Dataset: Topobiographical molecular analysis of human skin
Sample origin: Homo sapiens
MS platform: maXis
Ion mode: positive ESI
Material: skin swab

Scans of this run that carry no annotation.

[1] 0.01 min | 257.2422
254.951/45%,239.104/38%,219.210/100%,213.924/43%,187.167/40%,179.003/38%,172.086/45%,171.052/42%,163.142/42%,125.095/72%,123.117/38%,105.034/42%,103.074/70%,95.080/73%

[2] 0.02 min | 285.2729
283.268/74%,261.228/55%,249.254/49%,249.144/53%,247.245/98%,244.241/83%,215.198/100%,199.168/47%,163.145/89%,158.131/47%,135.112/49%,132.108/53%,125.130/47%,95.084/47%

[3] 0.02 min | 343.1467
165.088/6%,164.101/4%,164.078/11%,163.074/100%,105.033/38%

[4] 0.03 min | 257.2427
257.246/100%,255.232/4%,254.947/4%,239.129/3%,214.924/4%,187.166/3%,185.161/3%,163.076/5%,159.135/3%,139.071/3%,129.092/4%,109.060/3%,107.089/3%,103.073/5%

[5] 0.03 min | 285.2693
268.984/45%,263.934/49%,247.837/49%,247.243/100%,244.238/47%,232.049/49%,229.220/45%,215.192/47%,209.189/45%,191.173/51%,178.164/47%,117.091/53%,103.075/82%,95.088/51%

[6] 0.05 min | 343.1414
341.262/7%,341.089/4%,335.382/5%,316.114/4%,305.255/5%,280.257/5%,164.078/28%,163.075/100%,113.977/4%,106.033/4%,105.033/50%

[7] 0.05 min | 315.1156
303.230/6%,297.873/5%,291.023/6%,257.115/7%,243.226/6%,209.117/5%,178.095/5%,151.063/5%,150.062/22%,149.059/100%,131.007/5%,114.945/6%,106.073/7%,105.034/27%

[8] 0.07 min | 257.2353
237.223/60%,237.024/43%,224.004/40%,220.208/36%,210.038/41%,187.178/38%,163.074/91%,135.115/38%,121.098/65%,120.091/48%,117.092/65%,109.096/40%,103.075/100%,101.059/59%

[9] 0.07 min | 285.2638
266.901/79%,265.211/93%,265.182/83%,263.095/79%,244.241/79%,238.149/100%,233.209/86%,227.196/97%,223.251/90%,220.199/76%,212.004/79%,173.149/90%,153.124/76%,153.089/86%

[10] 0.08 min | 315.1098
279.712/5%,279.223/5%,229.145/4%,198.029/4%,150.064/24%,149.059/100%,148.053/4%,123.044/5%,105.032/13%

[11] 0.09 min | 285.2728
283.263/69%,266.251/53%,265.248/100%,229.212/76%,213.193/67%,209.188/53%,191.176/86%,183.174/65%,163.155/55%,160.993/51%,153.127/88%,129.092/55%,110.103/51%,103.071/51%

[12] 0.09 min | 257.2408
255.269/56%,254.948/58%,245.068/56%,236.936/58%,231.934/58%,214.927/58%,200.060/68%,163.140/66%,163.076/58%,117.094/95%,115.073/100%,105.033/56%,101.055/61%,95.078/56%

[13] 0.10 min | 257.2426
257.245/100%,255.232/6%,255.092/4%,239.235/5%,239.152/5%,239.131/5%,225.148/3%,215.040/5%,202.194/4%,195.171/4%,187.170/4%,159.135/3%,131.107/6%,105.035/3%

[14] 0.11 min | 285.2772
285.277/100%,249.191/6%,227.193/5%,215.204/5%,209.190/4%,195.169/6%,181.159/7%,171.142/5%,153.165/4%,153.128/8%,141.157/4%,131.105/4%,129.091/4%,89.062/5%

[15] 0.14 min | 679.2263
366.138/30%,365.134/100%,338.106/13%,337.104/66%

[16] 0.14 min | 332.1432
316.122/5%,315.122/6%,313.208/4%,267.050/6%,242.916/5%,176.023/5%,172.125/9%,162.965/6%,150.061/28%,149.059/100%,106.040/6%,105.033/33%

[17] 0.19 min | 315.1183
313.308/10%,313.168/7%,313.096/8%,306.173/6%,303.237/7%,297.236/6%,206.952/6%,156.978/6%,150.063/12%,149.059/100%,135.112/6%,113.136/6%,106.040/8%,105.033/26%

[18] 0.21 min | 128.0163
128.019/93%,112.006/19%,111.010/18%,110.073/4%,110.009/100%,93.981/5%

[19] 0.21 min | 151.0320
151.033/5%,148.026/9%,147.036/4%,146.030/14%,130.017/12%,129.020/17%,128.019/72%,112.006/18%,111.008/36%,110.008/100%

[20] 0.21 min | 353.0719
346.072/73%,340.403/68%,333.089/73%,325.028/80%,304.041/71%,302.061/93%,298.021/83%,278.984/98%,256.040/90%,256.010/100%,247.036/68%,236.912/73%,191.012/66%,175.122/66%

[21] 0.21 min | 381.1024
379.017/54%,361.247/79%,361.085/56%,356.264/88%,350.115/60%,344.063/54%,333.252/96%,331.215/100%,317.010/77%,295.196/67%,277.035/79%,242.047/58%,203.055/65%,201.985/54%

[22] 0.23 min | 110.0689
110.071/100%,93.045/14%

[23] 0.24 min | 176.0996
176.103/35%,160.078/7%,159.076/100%,158.091/6%,116.070/8%,113.071/9%

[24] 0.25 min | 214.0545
214.058/100%,212.096/4%,212.018/3%,195.085/6%,195.017/3%,174.989/5%,170.041/3%,156.077/9%,152.031/6%,132.102/3%,122.071/5%,122.034/3%,121.993/3%,110.072/7%

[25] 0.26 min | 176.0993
176.103/35%,160.077/5%,159.076/100%,130.097/4%,116.070/5%,115.086/5%,113.071/12%

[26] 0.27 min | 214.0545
214.058/100%,207.000/6%,204.076/6%,198.147/13%,195.088/13%,193.004/8%,156.074/17%,152.016/7%,121.043/6%,116.071/13%,111.073/6%,110.071/15%,109.104/7%,97.027/6%

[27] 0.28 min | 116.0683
116.070/100%,114.089/3%,114.065/3%,102.055/1%,101.059/1%,100.112/1%,100.039/1%,97.066/1%

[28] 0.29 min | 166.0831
166.086/38%,149.058/4%,123.043/4%,121.083/10%,120.081/100%,103.054/12%

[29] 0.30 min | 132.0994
132.101/100%,130.158/6%,130.092/5%,130.049/44%,116.071/15%,116.034/9%,115.086/2%

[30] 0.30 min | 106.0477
106.049/100%,104.107/86%,93.063/3%

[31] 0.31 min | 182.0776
182.080/64%,166.057/18%,165.054/100%,147.042/14%,137.077/9%,136.075/66%,123.043/33%,120.051/6%,119.049/30%,109.065/5%,107.048/7%,103.054/5%,95.049/9%,91.053/13%

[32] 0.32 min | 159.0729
159.075/100%,157.079/27%,142.043/6%,141.091/5%,141.064/5%,116.070/7%,115.084/7%,115.056/5%,114.073/5%,114.054/13%,113.071/27%,111.074/11%,110.068/9%,94.047/5%

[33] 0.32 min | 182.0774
182.080/58%,166.057/15%,165.089/5%,165.054/100%,147.041/10%,137.080/9%,136.075/66%,123.044/37%,120.052/6%,119.047/20%,118.064/9%,95.048/11%,91.053/15%

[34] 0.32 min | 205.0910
205.095/19%,203.151/13%,203.050/18%,189.074/15%,188.070/100%,187.091/10%,170.059/19%,159.089/11%,146.059/21%,144.081/12%,143.071/13%,130.049/17%,118.065/36%,115.054/20%

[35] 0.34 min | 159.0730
159.076/100%,157.081/34%,149.027/4%,141.089/8%,132.051/5%,126.062/4%,116.071/4%,115.085/20%,114.076/6%,113.071/41%,113.035/4%,111.072/9%,110.069/9%,101.009/4%

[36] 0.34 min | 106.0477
106.049/100%,104.106/34%,104.069/4%

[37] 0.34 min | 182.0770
167.056/5%,166.056/21%,165.090/8%,165.053/100%,137.078/18%,137.058/5%,136.075/68%,123.044/32%,119.049/25%,118.066/9%,109.064/7%,107.048/11%,95.048/10%,91.054/16%

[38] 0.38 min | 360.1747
360.175/4%,343.148/6%,315.013/4%,237.025/4%,224.031/4%,185.157/4%,183.977/5%,164.078/13%,163.075/100%,110.068/4%,106.038/6%,105.032/43%

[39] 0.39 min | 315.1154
313.307/4%,313.154/5%,297.237/5%,285.274/4%,184.082/5%,183.100/4%,150.061/12%,149.059/100%,130.048/7%,110.070/6%,105.033/13%

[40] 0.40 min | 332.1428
315.124/12%,313.307/5%,286.278/5%,285.278/15%,254.130/4%,203.054/4%,195.058/5%,150.061/11%,149.059/100%,132.101/6%,130.048/4%,105.034/26%

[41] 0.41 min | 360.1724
343.154/7%,165.079/4%,164.077/19%,163.075/100%,105.032/27%

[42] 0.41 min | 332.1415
315.118/4%,303.289/8%,285.276/9%,204.059/10%,161.047/4%,151.064/4%,150.061/14%,149.059/100%,105.033/12%

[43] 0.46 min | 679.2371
617.069/6%,549.523/6%,517.962/7%,366.138/31%,365.233/5%,365.134/100%,364.091/6%,354.945/6%,338.106/12%,337.104/54%,288.117/6%,288.033/5%,241.056/6%,180.018/6%

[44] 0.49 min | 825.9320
693.958/92%,682.034/81%,670.335/100%,645.127/81%,469.911/85%,447.927/100%,381.984/77%,321.928/88%,319.933/85%,254.974/81%,247.937/92%,205.071/85%,169.957/81%,105.035/88%

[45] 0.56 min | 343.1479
341.153/8%,323.925/7%,310.099/8%,239.009/7%,181.084/11%,171.099/6%,166.083/6%,164.078/16%,163.074/100%,155.011/6%,143.102/8%,135.006/7%,106.036/8%,105.032/74%

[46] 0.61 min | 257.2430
239.126/60%,238.226/33%,238.174/35%,237.216/49%,219.218/32%,196.064/35%,191.177/46%,164.077/47%,163.074/100%,143.098/35%,129.092/31%,117.088/49%,105.036/54%,97.099/31%

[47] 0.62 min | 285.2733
283.159/70%,283.116/56%,282.970/58%,247.236/88%,243.224/100%,225.222/74%,219.200/58%,201.195/56%,163.109/58%,153.128/56%,152.062/63%,149.127/58%,145.014/63%,103.068/53%

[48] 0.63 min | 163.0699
144.003/8%,142.979/7%,141.975/7%,139.050/10%,132.047/7%,131.050/7%,130.028/8%,128.059/7%,127.073/8%,120.080/100%,118.041/7%,105.032/33%,103.052/19%,93.069/9%

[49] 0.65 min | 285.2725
283.151/92%,283.087/38%,277.986/40%,266.257/94%,265.253/98%,247.238/100%,219.106/37%,215.017/38%,199.164/45%,192.981/37%,171.117/46%,157.120/68%,150.136/43%,117.093/37%

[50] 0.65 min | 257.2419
257.246/100%,255.104/5%,239.152/5%,239.124/10%,204.045/5%,201.186/5%,187.165/7%,163.153/5%,163.071/7%,159.137/7%,129.087/4%,121.113/5%,121.039/6%,117.091/5%

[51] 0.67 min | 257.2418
255.085/41%,237.216/51%,221.144/49%,208.930/41%,188.178/39%,187.170/44%,171.172/44%,168.147/41%,163.074/100%,153.125/48%,149.132/41%,148.972/49%,103.075/79%,95.086/67%

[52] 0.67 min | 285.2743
285.278/100%,267.268/4%,267.200/5%,255.056/5%,247.238/7%,243.034/5%,233.035/5%,177.166/6%,160.041/5%,149.131/5%,132.101/6%,125.094/5%,105.031/4%,103.078/9%

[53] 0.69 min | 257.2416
247.083/34%,238.134/34%,237.220/34%,227.010/39%,201.182/77%,191.188/34%,173.157/35%,171.137/34%,167.142/36%,163.075/100%,154.130/32%,139.111/32%,113.058/42%,109.102/32%

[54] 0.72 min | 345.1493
314.156/7%,311.231/8%,287.095/8%,287.035/6%,280.887/7%,257.249/6%,246.022/7%,185.082/11%,165.078/10%,164.075/26%,163.075/100%,107.041/7%,106.038/14%,105.032/67%

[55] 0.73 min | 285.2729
283.259/43%,267.252/46%,265.250/82%,260.983/39%,248.238/63%,247.239/81%,179.171/46%,149.132/100%,139.111/64%,127.111/40%,121.098/37%,117.108/37%,108.091/37%,103.074/40%

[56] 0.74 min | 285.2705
283.262/86%,283.147/33%,276.185/31%,265.249/100%,248.247/54%,247.241/78%,243.233/48%,235.054/30%,215.201/73%,213.189/36%,157.090/30%,145.118/43%,145.052/30%,103.074/48%

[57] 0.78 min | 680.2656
535.032/7%,367.138/9%,366.136/22%,365.134/100%,339.102/7%,338.104/19%,337.105/49%,295.193/8%,239.908/7%,223.056/7%,197.093/6%,195.008/7%,147.044/7%,135.040/7%

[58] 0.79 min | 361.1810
343.094/5%,255.091/4%,247.149/6%,232.077/5%,203.177/4%,183.097/5%,167.077/5%,164.074/11%,163.112/6%,163.075/100%,147.075/4%,117.920/6%,106.036/5%,105.032/43%

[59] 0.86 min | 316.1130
239.932/6%,201.158/7%,185.052/6%,184.090/6%,178.092/7%,163.076/7%,157.085/7%,150.061/23%,149.060/100%,148.981/7%,118.065/8%,109.106/7%,106.035/6%,105.033/61%

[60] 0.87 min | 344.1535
341.244/8%,311.234/6%,286.913/6%,278.145/10%,275.162/7%,233.074/6%,229.022/7%,225.106/6%,218.022/6%,188.058/8%,164.079/27%,163.074/100%,157.988/6%,105.032/40%

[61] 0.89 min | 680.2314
637.333/6%,575.083/7%,429.945/13%,366.137/29%,365.133/100%,340.997/8%,339.106/6%,338.106/15%,337.103/42%,336.964/7%,321.216/7%,243.080/8%,165.075/6%,130.064/8%

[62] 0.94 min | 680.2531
549.085/8%,513.951/6%,376.227/7%,366.136/39%,365.192/7%,365.135/100%,347.023/7%,339.033/6%,338.106/26%,337.104/70%,302.994/6%,275.027/6%,253.012/6%,248.137/8%

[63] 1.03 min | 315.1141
295.046/6%,283.940/5%,272.277/8%,258.027/5%,223.067/6%,209.071/6%,177.092/6%,150.061/18%,149.060/100%,146.892/6%,145.102/6%,106.035/8%,105.034/31%,83.954/6%

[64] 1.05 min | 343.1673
323.127/5%,272.175/5%,231.172/5%,195.097/5%,183.100/4%,181.124/4%,181.092/6%,168.042/5%,164.077/14%,163.075/100%,130.082/4%,119.048/5%,106.038/5%,105.033/50%

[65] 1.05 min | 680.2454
658.997/8%,620.996/5%,594.589/7%,505.123/6%,497.378/7%,490.006/6%,375.198/6%,367.143/8%,366.137/33%,365.136/100%,338.104/19%,337.102/47%,240.095/5%,154.008/6%

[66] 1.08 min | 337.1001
337.104/100%,335.195/2%,303.181/2%,263.078/2%,257.252/3%,249.169/2%,245.068/2%,225.073/2%,217.080/2%,195.051/2%,181.084/2%,155.068/2%,151.100/2%,151.066/2%

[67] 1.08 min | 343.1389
341.262/5%,333.077/5%,325.199/5%,282.178/6%,265.286/6%,186.002/6%,183.102/14%,164.077/17%,163.075/100%,157.082/7%,106.035/6%,105.033/46%

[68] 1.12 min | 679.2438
446.089/5%,444.096/5%,367.134/5%,366.141/15%,365.135/100%,338.108/11%,337.104/67%,319.183/5%,314.103/6%,297.947/6%,130.066/6%,109.100/7%,84.105/6%

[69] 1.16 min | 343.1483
341.276/5%,327.113/5%,325.035/5%,272.038/6%,217.112/6%,214.111/6%,201.107/4%,183.098/8%,164.079/14%,163.075/100%,160.988/4%,149.060/6%,147.119/4%,105.032/38%

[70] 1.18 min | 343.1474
324.025/7%,305.303/7%,305.151/7%,244.055/10%,228.168/8%,184.031/8%,183.097/9%,181.081/7%,164.078/33%,163.125/7%,163.075/100%,163.033/9%,115.079/8%,105.033/58%

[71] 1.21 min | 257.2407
237.227/37%,173.155/39%,165.084/35%,163.075/70%,161.905/35%,159.138/47%,149.130/42%,145.124/36%,131.104/48%,129.093/33%,117.091/100%,109.102/59%,105.033/73%,103.074/58%

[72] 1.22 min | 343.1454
314.201/5%,313.208/6%,299.093/7%,289.959/5%,283.998/5%,274.065/6%,206.194/5%,183.098/15%,179.147/7%,178.998/6%,164.076/8%,163.074/100%,105.032/42%,95.053/6%

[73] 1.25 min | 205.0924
189.073/9%,188.070/100%,159.089/7%,146.059/22%,144.080/11%,118.064/7%,117.057/4%,115.054/7%

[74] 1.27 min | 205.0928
205.095/4%,189.073/14%,188.070/100%,159.090/4%,146.059/28%,144.079/5%,118.064/7%,117.057/6%,115.052/9%

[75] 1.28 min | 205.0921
189.074/11%,188.070/100%,159.088/8%,146.059/24%,132.080/5%,118.065/6%,117.056/6%,115.054/5%

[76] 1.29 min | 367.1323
365.134/100%,243.099/6%

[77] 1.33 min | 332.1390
303.126/6%,302.140/6%,263.127/6%,239.024/6%,237.214/6%,151.097/12%,150.062/18%,149.059/100%,137.057/10%,119.889/6%,116.051/10%,113.046/8%,105.032/25%,102.129/6%

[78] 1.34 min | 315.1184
300.025/4%,299.268/4%,231.992/5%,231.021/4%,201.186/5%,183.103/5%,177.096/5%,169.043/4%,160.046/5%,150.062/16%,149.059/100%,106.036/6%,105.033/18%,98.066/4%

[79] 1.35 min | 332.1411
313.198/5%,311.055/5%,305.029/7%,291.033/6%,284.058/5%,275.129/6%,261.057/6%,208.999/5%,199.178/7%,193.025/6%,168.073/6%,150.064/24%,149.060/100%,105.033/36%

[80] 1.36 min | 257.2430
257.247/100%,219.199/9%,187.169/9%,177.165/11%,173.149/11%,163.074/12%,157.125/18%,139.109/9%,136.082/7%,117.089/15%,105.031/11%,103.076/26%,101.062/8%,95.086/8%

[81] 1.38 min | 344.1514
342.103/5%,284.282/4%,257.239/5%,213.016/5%,185.133/5%,183.100/15%,172.102/5%,164.076/18%,163.075/100%,158.984/5%,140.051/5%,133.026/5%,106.037/8%,105.033/32%

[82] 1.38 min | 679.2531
624.594/5%,524.101/5%,476.562/6%,444.034/5%,437.480/5%,418.988/5%,369.131/5%,368.146/5%,366.136/20%,365.758/5%,365.134/100%,338.107/17%,337.104/56%,261.115/5%

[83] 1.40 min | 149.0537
133.003/10%,132.001/7%,131.969/11%,130.010/23%,128.985/11%,126.039/12%,123.057/12%,110.975/7%,106.033/15%,105.033/100%

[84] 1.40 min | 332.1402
310.974/6%,263.085/8%,247.117/8%,221.053/8%,217.073/10%,201.954/7%,183.023/6%,171.099/7%,150.063/15%,149.059/100%,134.999/7%,108.089/7%,106.037/6%,105.033/21%

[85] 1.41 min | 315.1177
150.063/16%,149.059/100%,106.036/5%,105.033/16%

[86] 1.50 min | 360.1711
343.068/6%,341.108/7%,261.134/6%,250.089/6%,222.990/6%,215.974/7%,193.058/7%,165.081/6%,164.076/11%,163.074/100%,125.093/6%,106.034/8%,105.034/41%,95.047/5%

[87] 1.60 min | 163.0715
163.073/100%,161.057/7%,146.998/6%,144.991/7%,141.057/7%,140.039/6%,131.050/7%,129.037/7%,125.985/6%,118.935/6%,117.089/7%,106.033/6%,105.033/26%,99.078/6%

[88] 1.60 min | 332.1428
313.198/5%,312.066/5%,279.087/5%,272.927/5%,257.009/6%,214.059/5%,208.973/5%,195.047/5%,167.071/6%,151.066/5%,150.062/27%,149.059/100%,106.037/5%,105.033/27%

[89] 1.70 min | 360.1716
301.211/6%,264.079/6%,245.065/6%,239.138/6%,221.118/7%,209.145/6%,197.073/8%,164.076/17%,163.074/100%,156.077/6%,126.035/7%,117.067/7%,106.038/7%,105.032/42%

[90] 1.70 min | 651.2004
572.050/7%,469.061/7%,365.134/10%,339.117/10%,338.105/42%,337.103/100%,316.069/9%,307.039/8%,304.953/7%,277.949/8%,225.106/7%,205.074/8%,197.073/8%,119.048/7%

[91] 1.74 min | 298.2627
275.256/41%,258.250/31%,257.246/100%,255.209/7%,247.086/7%,241.240/7%,240.239/14%,239.236/59%,227.943/7%,209.085/7%,188.170/7%,137.037/9%,103.076/11%,93.071/9%
